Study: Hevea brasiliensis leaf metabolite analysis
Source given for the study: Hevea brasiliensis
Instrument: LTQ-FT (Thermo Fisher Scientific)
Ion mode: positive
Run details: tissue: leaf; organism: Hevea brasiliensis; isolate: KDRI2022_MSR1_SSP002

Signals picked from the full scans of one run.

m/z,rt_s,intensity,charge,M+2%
369.112,871,7.5e3,-,-
467.205,871,6.9e3,-,-
242.091,871,6.8e3,-,-
637.265,873,2.1e4,-,-
245.100,873,2.1e4,-,-
353.138,873,1.5e4,2,-
262.605,873,1.4e4,-,-
464.187,873,1.4e4,-,-
575.235,873,1.1e4,-,-
509.199,873,1.1e4,-,-
489.192,873,1.0e4,-,-
369.106,873,1.0e4,-,-
286.121,873,8.5e3,-,-
307.070,873,8.4e3,-,-
467.195,873,7.8e3,-,-
464.698,873,6.5e3,-,-
245.095,873,6.4e3,-,-
529.161,873,6.0e3,-,-
245.098,873,5.8e3,-,-
427.193,875,3.4e4,-,-
526.210,875,2.4e4,2,-
415.155,875,1.6e4,-,-
591.227,875,1.3e4,-,-
631.264,875,1.1e4,1,-
540.613,875,8.3e3,3,-
432.135,875,7.3e3,-,-
427.180,875,6.2e3,-,-
653.197,877,1.1e4,-,-
491.336,877,1.1e4,1,-
553.262,877,9.4e3,-,-
304.099,877,7.3e3,-,-
715.243,877,5.9e3,-,-
348.097,878,9.3e3,-,-
843.456,878,8.2e3,1,-
353.076,878,7.4e3,-,-
249.206,878,7.4e3,-,-
554.176,880,2.2e4,-,-
492.205,880,2.0e4,-,-
469.354,880,1.4e4,-,-
271.188,880,1.1e4,-,-
304.641,880,1.1e4,2,-
304.634,880,6.8e3,2,-
540.143,880,5.3e3,-,-
616.222,881,1.3e4,-,-
625.248,883,2.7e4,-,-
501.695,883,2.4e4,-,-
391.140,883,2.3e4,-,-
878.370,883,1.8e4,-,-
266.142,883,8.0e3,-,-
553.596,883,7.1e3,-,-
309.998,885,3.4e4,-,-
338.083,885,2.1e4,-,-
287.600,885,2.0e4,-,-
311.995,885,1.1e4,-,-
585.189,887,3.2e4,-,-
579.149,887,1.3e4,-,-
318.864,887,9.8e3,-,-
382.651,887,9.1e3,-,-
579.162,887,9.1e3,-,-
515.187,887,6.9e3,-,-
826.278,887,6.9e3,-,-
405.209,887,5.4e3,-,-
514.687,889,2.3e4,-,-
390.629,889,2.0e4,-,-
318.872,889,1.8e4,-,-
380.638,889,1.3e4,-,-
516.189,889,1.2e4,-,-
563.194,889,1.0e4,-,-
258.600,889,1.0e4,-,-
311.119,889,9.7e3,-,-
325.112,889,8.4e3,-,-
507.202,889,6.5e3,-,-
257.091,889,5.6e3,-,-
257.095,889,5.3e3,-,-
559.189,892,2.6e4,1,-
270.097,892,2.5e4,-,-
390.635,892,2.3e4,1,-
258.596,892,1.4e4,2,-
319.123,892,1.3e4,-,-
256.122,892,1.2e4,-,-
289.139,892,1.0e4,-,-
258.598,892,9.9e3,2,-
512.254,892,8.2e3,-,-
380.898,892,7.8e3,-,-
204.087,894,2.7e4,-,-
1008.406,894,2.7e4,2,-
380.650,894,2.5e4,-,-
325.113,894,2.5e4,-,-
247.605,894,2.3e4,2,-
258.602,894,2.1e4,2,-
318.873,894,2.1e4,-,-
247.612,894,1.9e4,-,-
769.286,894,1.7e4,-,-
753.311,894,1.7e4,2,-
786.290,894,1.4e4,-,-
247.602,894,1.4e4,2,-
410.154,894,1.3e4,-,-
319.116,894,1.2e4,-,-
398.626,894,1.2e4,-,-
257.097,894,1.1e4,-,-
380.655,894,1.0e4,-,-
265.131,894,9.7e3,-,-
247.608,894,9.7e3,-,-
318.876,894,9.3e3,-,-
380.631,894,9.1e3,-,-
856.389,894,9.0e3,-,-
380.902,894,8.9e3,-,-
629.729,894,7.6e3,2,-
258.593,894,7.4e3,-,-
539.183,897,1.8e4,-,-
884.834,897,1.8e4,2,-
318.866,897,1.8e4,2,-
380.639,897,1.7e4,-,-
884.800,897,1.6e4,2,-
248.111,897,1.5e4,-,-
530.697,897,1.3e4,-,-
204.084,897,1.2e4,-,-
311.115,897,1.2e4,-,-
271.093,897,1.2e4,-,-
410.162,897,1.0e4,-,-
204.085,897,8.6e3,-,-
514.703,897,7.1e3,-,-
380.890,897,6.9e3,-,-
319.124,900,1.2e4,-,-
586.192,900,6.9e3,-,-
332.065,902,6.7e3,-,-
380.032,904,2.9e4,-,-
647.159,904,1.2e4,-,-
267.086,904,1.2e4,-,-
593.713,904,1.1e4,-,-
287.595,904,5.6e3,-,-
287.600,906,2.4e4,-,-
338.082,906,1.8e4,-,-
610.275,906,1.2e4,-,-
408.152,906,9.3e3,-,-
491.336,906,7.0e3,-,-
249.206,906,6.9e3,-,-
305.118,907,3.0e4,-,-
235.177,907,2.7e4,-,-
379.039,907,1.6e4,1,32
300.159,907,1.5e4,-,-
205.073,907,1.1e4,-,-
342.115,907,1.0e4,-,-
380.022,907,9.9e3,-,-
913.396,907,8.7e3,1,-
587.252,907,7.2e3,-,-
266.233,907,7.2e3,-,-
373.092,907,7.0e3,-,-
284.600,907,6.4e3,-,-
553.261,907,6.2e3,-,-
469.354,909,1.5e4,-,-
539.294,909,9.3e3,-,-
589.222,909,5.3e3,-,-
342.116,910,2.9e4,1,-
304.641,912,9.2e3,2,-
429.137,914,3.1e4,1,-
424.182,914,3.0e4,1,-
235.177,914,2.8e4,-,-
427.192,914,2.3e4,1,-
320.134,914,2.0e4,1,-
342.108,914,7.6e3,-,-
491.108,914,7.5e3,-,-
429.124,914,6.6e3,-,-
491.335,914,6.4e3,-,-
424.170,914,6.4e3,-,-
460.167,914,5.5e3,-,-
553.595,915,1.1e4,-,-
381.036,918,8.2e3,-,-
236.184,920,1.1e4,-,-
425.106,920,8.1e3,-,-
631.263,922,6.5e3,-,-
420.150,922,5.9e3,-,-
469.354,924,1.4e4,1,-
275.110,927,9.0e3,-,-
311.995,929,1.2e4,1,-
811.905,932,5.8e3,-,-
271.188,933,1.7e4,-,-
395.173,933,8.2e3,-,-
249.206,933,7.0e3,-,-
266.233,933,6.7e3,-,-
469.354,935,1.2e4,-,-
432.147,935,1.0e4,-,-
304.634,935,5.9e3,-,-
380.032,936,2.9e4,1,-
236.185,936,8.5e3,-,-
487.106,936,7.3e3,-,-
461.097,941,2.9e4,1,-
394.160,941,2.3e4,1,-
377.042,941,2.1e4,-,-
432.148,941,1.9e4,-,-
467.114,941,1.6e4,-,-
379.039,941,1.3e4,-,-
427.193,941,1.3e4,-,-
775.225,941,7.6e3,1,-
808.286,941,6.5e3,-,-
633.300,941,6.2e3,-,-
837.235,941,5.8e3,-,-
535.101,941,5.4e3,-,-
985.419,941,5.4e3,1,-
394.167,942,1.6e4,-,-
